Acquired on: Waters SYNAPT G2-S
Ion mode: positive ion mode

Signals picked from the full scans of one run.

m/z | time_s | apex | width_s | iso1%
182.335 | 754 | 5.8e2 | 7 | -
116.473 | 754 | 5.4e2 | 10 | -
115.759 | 755 | 2.9e3 | 9 | -
115.782 | 755 | 1.9e3 | 11 | -
182.762 | 755 | 1.9e3 | 10 | -
115.744 | 755 | 1.9e3 | 17 | -
115.793 | 755 | 1.7e3 | 22 | -
115.652 | 755 | 1.5e3 | 7 | -
182.645 | 755 | 1.4e3 | 17 | -
115.882 | 755 | 1.4e3 | 8 | -
115.812 | 755 | 1.4e3 | 12 | -
182.617 | 755 | 1.3e3 | 13 | -
115.628 | 755 | 1.3e3 | 9 | -
115.735 | 755 | 1.2e3 | 17 | -
182.654 | 755 | 1.2e3 | 15 | -
182.903 | 755 | 1.2e3 | 20 | -
182.536 | 755 | 9.6e2 | 13 | -
114.130 | 755 | 7.5e2 | 7 | -
182.925 | 755 | 7.1e2 | 8 | -
117.900 | 755 | 5.5e2 | 14 | -
115.702 | 756 | 1.8e3 | 16 | -
182.594 | 756 | 1.8e3 | 14 | -
115.892 | 756 | 1.6e3 | 7 | -
182.741 | 756 | 1.6e3 | 9 | -
115.853 | 756 | 1.5e3 | 17 | -
182.754 | 756 | 1.5e3 | 15 | -
182.650 | 756 | 1.4e3 | 8 | -
182.635 | 756 | 1.1e3 | 5 | -
115.639 | 756 | 9.9e2 | 11 | -
182.875 | 756 | 9.5e2 | 9 | -
115.613 | 756 | 8.9e2 | 26 | -
182.531 | 756 | 8.6e2 | 19 | -
115.634 | 756 | 8.1e2 | 7 | -
115.595 | 756 | 7.1e2 | 12 | -
182.519 | 756 | 6.7e2 | 14 | -
114.076 | 756 | 6.4e2 | 29 | -
283.919 | 756 | 5.6e2 | 7 | -
182.817 | 757 | 1.4e3 | 6 | -
182.587 | 757 | 1.3e3 | 14 | -
115.679 | 757 | 1.1e3 | 11 | -
